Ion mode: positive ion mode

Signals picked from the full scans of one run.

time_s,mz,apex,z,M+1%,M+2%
461,713.444,4.2e3,-,-,-
461,575.497,2.5e3,-,-,-
461,207.176,2.4e3,-,-,-
461,259.242,2.1e3,-,-,-
461,325.212,1.4e4,1,18,-
461,469.231,7.5e3,1,21,-
461,627.532,7.3e3,-,-,-
461,546.486,7.2e3,1,37,-
461,344.242,6.1e3,1,30,18
461,577.520,5.8e3,-,-,-
461,360.221,4.8e3,-,-,-
461,872.534,4.4e3,1,44,24
461,393.202,4.2e3,-,-,-
461,835.662,3.8e3,-,-,-
461,782.850,3.6e3,-,-,-
461,742.531,3.6e3,-,-,-
461,175.148,2.9e3,-,-,-
461,189.164,2.8e3,-,-,-
461,303.218,2.7e3,-,-,-
461,614.446,2.5e3,-,-,-
461,769.488,2.3e3,-,-,-
461,818.592,2.2e3,-,-,-
461,622.435,2.1e3,-,-,-
461,221.227,2.0e3,-,-,-
462,833.584,1.3e4,-,-,-
462,802.533,1.0e4,-,-,-
462,413.267,1.0e4,-,-,-
462,335.164,8.9e3,1,19,-
462,768.570,7.7e3,-,-,-
462,850.552,5.9e3,1,37,19
462,639.389,4.6e3,1,35,-
462,764.542,4.2e3,-,-,-
462,341.161,3.9e3,-,-,-
462,666.473,3.9e3,1,27,-
462,803.522,3.7e3,-,-,-
462,700.493,3.5e3,1,32,-
462,362.244,3.4e3,-,-,-
462,846.522,3.3e3,-,-,-
462,723.506,3.3e3,-,-,-
462,848.540,3.1e3,-,-,-
462,816.583,3.0e3,-,-,-
462,161.134,2.9e3,-,-,-
462,707.375,2.9e3,-,-,-
462,641.377,2.9e3,-,-,-
462,896.538,2.6e3,1,51,-
462,625.519,2.6e3,-,-,-
462,179.143,2.4e3,-,-,-
462,193.158,2.4e3,-,-,-
462,821.522,2.3e3,-,-,-
462,334.160,2.2e3,-,-,-
462,614.454,2.2e3,-,-,-
462,461.188,2.1e3,-,-,-
462,603.534,8.1e3,1,38,-
462,794.579,7.0e3,-,-,-
462,605.550,6.7e3,1,41,-
462,765.537,3.6e3,-,-,-
462,408.260,3.0e3,-,-,-
462,814.563,2.5e3,-,-,-
462,271.158,2.0e3,-,-,-
462,744.586,9.0e3,-,-,-
462,626.394,4.2e3,-,-,-
462,225.911,2.8e3,-,-,-
462,629.543,2.2e3,-,-,-
463,218.151,3.4e3,-,-,-
463,837.490,2.1e3,-,-,-
463,762.588,6.9e3,-,-,-
463,732.549,6.1e3,-,-,-
463,166.101,3.7e3,-,-,-
463,371.268,3.6e3,-,-,-
463,889.522,3.5e3,-,-,-
463,424.489,1.3e4,1,28,-
463,722.508,4.9e3,-,-,-
463,719.576,3.1e3,-,-,-
464,744.578,1.0e4,-,-,-
464,716.552,8.6e3,1,35,-
464,721.504,3.6e3,-,-,-
464,148.087,3.4e3,-,-,-
464,427.305,5.2e3,-,-,-
464,353.266,3.6e3,-,-,-
464,718.572,3.7e3,-,-,-
464,220.026,2.8e3,-,-,-
464,399.261,2.4e3,-,-,-
465,706.589,4.4e3,-,-,-
465,415.235,3.5e3,1,29,-
465,672.523,1.2e4,1,33,-
465,677.480,4.1e3,-,-,-
465,678.497,3.7e3,1,39,-
466,383.278,3.8e3,-,-,-
466,471.333,3.7e3,-,-,-
466,230.138,2.4e3,-,-,-
466,665.465,7.1e3,-,-,-
466,229.139,6.1e3,-,-,-
466,301.181,2.2e3,-,-,-
467,633.451,4.8e3,1,41,-
467,261.130,6.6e3,-,-,-
467,728.567,3.6e3,-,-,-
467,510.355,5.7e3,1,23,-
467,768.564,4.8e3,-,-,-
468,427.306,5.4e3,-,-,-
468,406.267,5.4e3,-,-,-
468,362.237,3.1e3,-,-,-
468,515.358,2.9e3,-,-,-
468,217.104,7.0e3,-,-,-
468,210.128,5.9e3,1,15,-
468,427.302,5.3e3,-,-,-
468,585.474,4.5e3,-,-,-
468,589.427,6.4e3,1,40,-
468,552.402,6.0e3,-,-,-
468,516.391,4.1e3,-,-,-
468,574.386,3.1e3,-,-,-
468,844.522,2.9e3,-,-,-
468,124.962,2.3e3,-,-,-
468,365.139,2.2e3,-,-,-
468,796.624,2.0e3,-,-,-
468,764.531,3.4e3,-,-,-
468,384.305,2.8e3,-,-,-
468,559.383,2.2e3,-,-,-
469,331.263,4.6e3,-,-,-
469,437.195,4.8e3,1,28,-
469,375.230,2.8e3,-,-,-
469,104.107,2.5e3,-,-,-
469,545.402,7.8e3,-,-,-
469,622.445,2.5e3,-,-,-
470,357.299,8.9e3,-,-,-
470,379.283,7.1e3,1,24,-
470,265.253,6.6e3,-,-,-
470,354.283,4.8e3,-,-,-
470,337.104,3.7e3,-,-,-
470,441.246,2.6e3,-,-,-
470,414.271,2.5e3,-,-,-
470,230.141,2.4e3,-,-,-
470,245.102,2.1e3,-,-,-
470,536.370,3.4e3,-,-,-
470,629.551,2.0e3,-,-,-
470,220.026,2.8e3,-,-,-
470,92.006,2.2e3,-,-,-
471,496.421,1.4e4,1,26,-
471,744.587,9.3e3,-,-,-
471,764.543,3.5e3,-,-,-
471,719.563,2.9e3,-,-,-
471,501.376,1.2e4,1,31,-
471,363.183,8.4e3,-,-,-
471,578.415,4.0e3,1,19,-
471,484.468,3.3e3,-,-,-
471,162.106,3.2e3,-,-,-
471,713.436,3.1e3,-,-,-
471,534.391,2.6e3,-,-,-
471,621.439,1.0e4,-,-,-
471,774.542,6.4e3,-,-,-
471,718.572,4.0e3,-,-,-
471,138.980,2.6e3,-,-,-
471,351.225,2.3e3,-,-,-
472,165.990,1.2e4,-,-,-
472,812.545,7.2e3,-,-,-
472,229.139,6.3e3,-,-,-
472,435.368,5.3e3,-,-,-
472,365.178,3.8e3,-,-,-
472,248.059,2.6e3,-,-,-
472,190.108,2.6e3,-,-,-
472,480.430,2.2e3,-,-,-
472,452.395,6.4e3,1,24,-
472,167.987,4.5e3,-,-,-
472,539.350,1.3e4,-,-,-
472,100.957,6.8e3,-,-,-
472,371.100,5.9e3,1,31,23
472,355.068,5.1e3,1,31,-
472,794.586,5.0e3,-,-,-
472,91.009,3.3e3,-,-,-
473,217.107,6.9e3,-,-,-
473,391.342,6.6e3,-,-,-
473,728.578,3.9e3,-,-,-
473,436.402,3.4e3,1,26,-
473,865.515,3.3e3,1,50,-
473,913.525,3.1e3,1,54,-
473,575.103,2.4e3,-,-,-
473,769.485,2.2e3,-,-,-
473,369.297,7.5e3,1,21,-
473,460.271,3.1e3,-,-,-
473,775.545,2.1e3,-,-,-
473,217.104,7.5e3,-,-,-
473,354.288,4.9e3,-,-,-
473,100.511,6.2e3,-,-,-
473,813.558,2.4e3,-,-,-
474,284.910,3.8e3,-,-,-
474,824.555,2.1e3,-,-,-
474,836.660,2.0e3,-,-,-
474,143.959,8.8e3,-,-,-
474,728.567,4.0e3,-,-,-
474,429.336,2.0e3,-,-,-
475,767.566,3.1e3,-,-,-
475,92.504,2.6e3,-,-,-
475,248.055,2.5e3,-,-,-
475,142.988,6.7e3,-,-,-
475,863.508,4.2e3,1,45,-
475,516.383,4.1e3,-,-,-
475,145.955,3.9e3,-,-,-
475,678.506,2.7e3,1,37,-
475,243.883,2.0e3,-,-,-
475,69.994,4.0e3,-,-,-
476,361.235,1.4e4,-,-,-
476,825.479,2.5e3,-,-,-
476,890.527,2.2e3,-,-,-
476,565.364,4.9e3,1,35,-
476,284.913,3.4e3,-,-,-
476,560.415,3.3e3,-,-,-
476,813.683,3.7e3,-,-,-
476,163.098,3.6e3,-,-,-
477,186.981,7.3e3,-,-,-
477,328.320,3.2e3,-,-,-
477,813.550,3.0e3,-,-,-
478,666.474,4.3e3,-,-,-
478,220.023,3.3e3,-,-,-
478,604.441,2.6e3,-,-,-
478,867.539,6.2e3,1,45,-
478,794.578,5.5e3,-,-,-
478,189.114,3.4e3,-,-,-
478,797.512,3.1e3,-,-,-
478,622.445,2.5e3,-,-,-
478,473.370,2.2e3,-,-,-
478,428.335,7.6e3,-,-,-
478,796.623,2.3e3,-,-,-
479,538.334,1.2e4,1,26,-
479,718.572,4.4e3,-,-,-
479,112.018,2.4e3,-,-,-
479,489.362,7.3e3,-,-,-
479,604.537,2.3e3,-,-,-
479,322.347,2.2e3,-,-,-
479,199.966,2.1e3,-,-,-
479,667.554,4.8e3,-,-,-
479,770.608,4.2e3,-,-,-
479,384.310,2.8e3,-,-,-
480,668.566,2.1e3,-,-,-
480,362.242,3.0e3,-,-,-
480,327.199,2.4e3,-,-,-
480,332.335,1.3e4,-,-,-
480,256.266,8.8e3,-,-,-
480,241.885,7.7e3,-,-,-
480,310.312,7.3e3,-,-,-
480,225.199,2.6e3,-,-,-
481,798.538,5.8e3,-,-,-
481,111.021,5.0e3,-,-,-
481,728.578,4.3e3,-,-,-
481,561.416,3.6e3,1,46,-
481,284.913,3.2e3,-,-,-
481,329.772,3.0e3,-,-,-
481,315.192,2.0e3,-,-,-
481,790.559,8.7e3,-,-,-
481,333.280,7.9e3,-,-,-
481,762.602,7.4e3,-,-,-
481,749.528,7.3e3,1,55,-
481,389.198,4.1e3,-,-,-
481,835.663,4.0e3,-,-,-
481,767.547,3.7e3,-,-,-
481,377.243,3.4e3,-,-,-
481,638.453,3.1e3,-,-,-
481,478.335,2.4e3,-,-,-
481,814.687,2.0e3,1,68,-
481,542.357,5.5e3,1,25,-
481,713.498,4.2e3,1,50,-
481,445.336,4.1e3,-,-,-
481,518.356,3.5e3,-,-,-
481,678.508,2.7e3,-,-,-
481,368.429,2.6e3,-,-,-
481,882.492,2.0e3,1,63,-
482,217.107,6.8e3,-,-,-
482,422.302,6.4e3,1,22,-
482,329.270,6.0e3,-,-,-
482,360.321,2.8e3,-,-,-
482,321.314,2.3e3,-,-,-
482,788.617,1.3e4,1,41,-
482,797.450,2.4e3,-,-,-
482,824.550,2.2e3,-,-,-
482,772.609,5.6e3,-,-,-
482,230.144,2.8e3,-,-,-
483,217.104,6.7e3,-,-,-
483,560.410,4.4e3,-,-,-
483,728.566,4.0e3,-,-,-
483,284.910,3.1e3,-,-,-
483,562.565,2.4e3,-,-,-
483,245.099,2.0e3,-,-,-
483,466.534,1.2e4,1,33,-
483,604.437,2.4e3,1,53,-
483,773.613,2.3e3,-,-,-
484,342.283,2.3e3,-,-,-
484,745.593,5.5e3,-,-,-
484,706.588,4.4e3,-,-,-
484,282.281,2.4e3,-,-,-
484,561.416,2.4e3,-,-,-
484,771.609,2.3e3,-,-,-
485,785.583,7.0e3,-,-,-
485,791.560,2.7e3,-,-,-
485,836.610,2.7e3,-,-,-
485,271.154,2.4e3,-,-,-
485,796.516,6.9e3,-,-,-
485,718.571,4.8e3,-,-,-
485,433.270,1.3e4,1,21,-
485,301.076,5.8e3,-,-,-
485,821.519,3.1e3,-,-,-
485,795.510,2.3e3,-,-,-
485,851.555,2.2e3,-,-,-
486,413.266,1.3e4,-,-,-
486,495.246,1.1e4,1,21,-
486,770.500,1.1e4,1,54,-
486,812.551,9.4e3,1,35,-
486,741.532,6.2e3,-,-,-
486,136.022,5.4e3,-,-,-
486,713.446,4.4e3,-,-,-
486,728.579,4.3e3,1,31,-
486,700.520,2.5e3,-,-,-
486,847.534,2.5e3,-,-,-
486,612.554,4.2e3,1,48,-
486,915.541,3.9e3,1,44,34
486,437.189,3.4e3,-,-,-
486,722.506,3.2e3,-,-,-
486,796.623,2.6e3,1,53,-
486,393.220,2.4e3,-,-,-
486,450.292,7.4e3,-,-,-
486,666.474,4.2e3,-,-,-
486,670.420,3.3e3,-,-,-
486,916.543,2.0e3,1,64,-
486,770.607,5.1e3,-,-,-
486,764.542,3.2e3,-,-,-
486,686.537,3.0e3,-,-,-
486,797.512,2.9e3,-,-,-
487,368.424,2.8e3,-,-,-
487,746.595,7.6e3,1,37,-
487,342.279,2.6e3,2,56,-
488,229.142,6.9e3,-,-,-
488,792.581,8.9e3,-,-,-
488,642.514,3.9e3,1,35,-
488,647.467,3.1e3,1,58,-
488,546.393,3.0e3,-,-,-
488,349.183,3.4e3,-,-,-
488,816.584,3.4e3,-,-,-
488,755.534,2.3e3,-,-,-
488,364.263,2.2e3,-,-,-
489,768.572,1.0e4,1,35,-
489,740.527,8.3e3,-,-,-
489,846.531,6.2e3,-,-,-
489,814.564,5.5e3,-,-,-
489,850.552,5.4e3,-,-,-
489,835.601,5.3e3,-,-,-
489,282.277,2.2e3,-,-,-
489,876.570,2.0e3,1,60,54
489,265.253,1.2e4,1,21,-
489,380.208,1.2e4,1,23,37
489,856.577,1.1e4,1,41,20
489,494.317,8.6e3,-,-,-
489,339.182,8.1e3,1,16,33
489,794.583,8.0e3,-,-,-
489,820.520,7.6e3,-,-,-
489,480.549,7.3e3,1,34,-
489,872.538,7.2e3,-,-,-
489,782.851,6.3e3,-,-,-
489,718.554,4.6e3,-,-,-
489,848.540,4.3e3,1,25,-
489,414.271,2.8e3,-,-,-
489,793.559,2.8e3,-,-,-
489,362.237,2.7e3,-,-,-
489,604.443,2.6e3,-,-,-
489,378.212,2.4e3,-,-,-
489,840.583,2.3e3,-,-,-
489,739.522,2.3e3,-,-,-
489,553.311,2.0e3,-,-,-
489,804.839,2.0e3,-,-,-
489,598.487,5.2e3,-,-,-
489,898.549,4.1e3,1,41,24
489,742.533,4.1e3,-,-,-
489,218.151,3.5e3,-,-,-
489,158.155,3.4e3,-,-,-
489,599.498,3.3e3,-,-,-
489,822.528,2.2e3,-,-,-
489,327.224,2.0e3,-,-,-
489,384.206,2.0e3,-,-,-
490,681.578,8.3e3,1,43,-
490,554.462,6.1e3,1,31,12
490,767.548,5.7e3,-,-,-
490,559.414,4.1e3,-,-,-
490,719.553,2.2e3,-,-,-
490,271.158,2.1e3,-,-,-
491,196.314,3.9e3,-,-,-
491,560.416,3.7e3,-,-,-
491,292.114,2.3e3,-,-,-
491,744.576,1.3e4,-,-,-
491,199.188,7.6e3,-,-,-
491,651.565,5.4e3,1,46,-
491,516.389,4.5e3,-,-,-
492,515.390,5.6e3,-,-,-
492,510.437,4.7e3,1,33,-
492,677.569,2.4e3,-,-,-
492,718.542,5.7e3,-,-,-
492,818.599,3.6e3,-,-,-
492,471.363,8.0e3,-,-,-
492,421.233,2.5e3,-,-,-
492,327.199,2.2e3,-,-,-
493,472.364,7.0e3,1,25,-
493,719.628,5.2e3,1,49,19
493,794.589,4.8e3,-,-,-
493,383.205,8.4e3,-,-,-
493,427.338,7.8e3,-,-,-
